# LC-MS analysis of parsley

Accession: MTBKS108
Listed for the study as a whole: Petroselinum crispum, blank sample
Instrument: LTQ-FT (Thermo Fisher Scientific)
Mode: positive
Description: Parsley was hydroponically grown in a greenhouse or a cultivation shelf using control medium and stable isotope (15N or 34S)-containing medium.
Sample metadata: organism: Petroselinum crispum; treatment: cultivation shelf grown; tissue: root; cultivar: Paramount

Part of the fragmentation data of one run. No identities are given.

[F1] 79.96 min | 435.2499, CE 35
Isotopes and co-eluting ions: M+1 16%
strong (>30%): 403.358
medium (5-30%): 417.299 390.332 386.191 306.221
weak (<5%): 418.208 416.397 405.318 400.317 399.306 358.287 340.316 289.287 274.279 241.172 239.155 156.030

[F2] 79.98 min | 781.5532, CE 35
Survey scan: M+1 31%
strong (>30%): 769.209 764.470 763.255 751.425 698.224 683.510 679.361
medium (5-30%): 753.491 744.954 725.748 724.698 599.043 577.519 540.409 400.057 374.724

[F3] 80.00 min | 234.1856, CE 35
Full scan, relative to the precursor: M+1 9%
strong (>30%): 121.954 104.911

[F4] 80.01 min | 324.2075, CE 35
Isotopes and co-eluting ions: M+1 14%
strong (>30%): 268.213
weak (<5%): 306.358 212.141

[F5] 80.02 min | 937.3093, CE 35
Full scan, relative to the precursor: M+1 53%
strong (>30%): 919.396 914.591 899.477 865.595 818.938 807.613 785.101 753.644 740.118 663.367 387.259
medium (5-30%): 908.519 567.260

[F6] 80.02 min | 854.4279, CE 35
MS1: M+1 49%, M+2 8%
strong (>30%): 836.414
medium (5-30%): 779.663 725.437 707.391 693.568 547.434
weak (<5%): 822.658

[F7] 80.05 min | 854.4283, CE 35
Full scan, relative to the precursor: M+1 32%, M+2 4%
strong (>30%): 836.407
medium (5-30%): 779.620 725.386 707.412 693.564 547.288
weak (<5%): 822.490 818.444 715.642

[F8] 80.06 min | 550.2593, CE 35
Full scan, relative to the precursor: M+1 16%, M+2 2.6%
strong (>30%): 403.271
medium (5-30%): 532.431 531.606 475.411 421.262 368.172
weak (<5%): 474.784 457.219 429.219 384.261 372.339

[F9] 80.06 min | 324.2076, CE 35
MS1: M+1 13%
strong (>30%): 268.158
weak (<5%): 212.098

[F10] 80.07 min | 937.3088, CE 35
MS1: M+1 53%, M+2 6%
strong (>30%): 899.059 892.431 839.064 754.837 679.160 514.483
medium (5-30%): 918.862 716.336 698.279 646.973 298.350

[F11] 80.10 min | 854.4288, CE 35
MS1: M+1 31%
strong (>30%): 836.416
medium (5-30%): 779.447 725.401 707.492 693.558 547.431
weak (<5%): 804.713 675.611 622.268

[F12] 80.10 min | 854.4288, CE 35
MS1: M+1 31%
strong (>30%): 837.473 836.415
medium (5-30%): 779.689 726.437 725.375 708.523 707.494 694.488 693.493 547.337
weak (<5%): 822.573 780.479 548.350

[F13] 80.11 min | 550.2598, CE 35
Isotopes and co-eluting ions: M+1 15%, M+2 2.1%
strong (>30%): 403.353
medium (5-30%): 532.432 475.250 421.258 368.108
weak (<5%): 531.287 457.226 384.184

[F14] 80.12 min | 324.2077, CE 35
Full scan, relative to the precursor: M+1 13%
strong (>30%): 268.128
weak (<5%): 212.112

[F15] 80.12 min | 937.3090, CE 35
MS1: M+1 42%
strong (>30%): 919.628 918.728 891.638 875.750 864.623 861.309 853.560 824.217 821.588 817.500 806.999 788.540 758.615 755.278 742.245 731.109 719.396 574.254 516.215

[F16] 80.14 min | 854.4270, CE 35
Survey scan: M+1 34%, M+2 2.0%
strong (>30%): 837.435 836.450
medium (5-30%): 779.369 726.392 725.324 708.492 707.462 694.436 693.391 547.467
weak (<5%): 822.392 780.519 675.380 548.535

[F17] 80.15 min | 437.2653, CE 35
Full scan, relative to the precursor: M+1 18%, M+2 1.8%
strong (>30%): 405.370 391.384
medium (5-30%): 420.167 419.301 418.395 404.267 239.169 161.046 143.980
weak (<5%): 409.426 402.328 401.290 400.461 392.379 373.282 360.300 354.867 277.232

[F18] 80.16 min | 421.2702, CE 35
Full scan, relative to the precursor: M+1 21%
strong (>30%): 404.351 403.267 386.300 385.261
medium (5-30%): 368.375 326.330
weak (<5%): 393.409 389.364 278.165 260.219 210.075 143.984

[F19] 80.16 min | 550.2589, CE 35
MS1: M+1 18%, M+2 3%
strong (>30%): 403.274
medium (5-30%): 532.345 475.172 421.146 368.190
weak (<5%): 540.859 372.405 318.278

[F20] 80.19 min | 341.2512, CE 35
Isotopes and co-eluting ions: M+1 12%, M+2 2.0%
strong (>30%): 323.259
weak (<5%): 305.356 247.307 231.081 149.062 135.098 121.040

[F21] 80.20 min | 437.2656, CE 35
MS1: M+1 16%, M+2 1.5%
strong (>30%): 405.370 391.313
medium (5-30%): 419.343 418.321 409.342 404.199 239.164 161.038 143.971
weak (<5%): 428.183 420.296 402.352 401.397 308.311 209.176 170.075

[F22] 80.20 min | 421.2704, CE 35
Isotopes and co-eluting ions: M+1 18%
strong (>30%): 404.371 403.284 386.299 385.281
medium (5-30%): 326.379
weak (<5%): 393.366 368.329 278.304 144.019

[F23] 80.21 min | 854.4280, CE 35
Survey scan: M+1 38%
strong (>30%): 837.547 836.479
medium (5-30%): 779.481 726.373 725.308 708.482 707.493 694.554 693.551 547.447
weak (<5%): 823.609 780.523 690.575 689.595 676.604 675.462 548.563

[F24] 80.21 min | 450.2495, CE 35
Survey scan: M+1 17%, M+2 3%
strong (>30%): 422.321 300.299 272.208
medium (5-30%): 432.311 318.306
weak (<5%): 433.354 422.956 290.246 244.217 162.110 160.003

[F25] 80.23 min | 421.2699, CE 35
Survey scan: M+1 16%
strong (>30%): 404.275 403.234 386.303 385.322
medium (5-30%): 326.388 260.210
weak (<5%): 393.432 368.336 278.342 225.085 223.124 210.064 143.958

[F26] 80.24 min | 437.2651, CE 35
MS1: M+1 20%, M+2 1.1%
strong (>30%): 419.318 405.317 391.344
medium (5-30%): 420.222 418.419 404.267 239.145 161.078 144.066
weak (<5%): 409.256 401.301 277.245 187.141

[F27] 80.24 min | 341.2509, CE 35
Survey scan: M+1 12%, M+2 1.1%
strong (>30%): 323.258
medium (5-30%): 247.275
weak (<5%): 161.044 149.019 135.054 121.020

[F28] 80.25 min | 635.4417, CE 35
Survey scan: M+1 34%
strong (>30%): 617.438
medium (5-30%): 603.511 602.427 585.334
weak (<5%): 409.316

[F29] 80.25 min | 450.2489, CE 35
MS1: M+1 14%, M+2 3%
strong (>30%): 422.403 318.258 300.294 272.191
medium (5-30%): 432.360 290.347
weak (<5%): 441.103 418.309

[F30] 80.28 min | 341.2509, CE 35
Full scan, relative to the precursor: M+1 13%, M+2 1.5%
strong (>30%): 323.255
medium (5-30%): 247.247
weak (<5%): 305.206 299.263 217.211 161.042 149.114 135.058 121.033
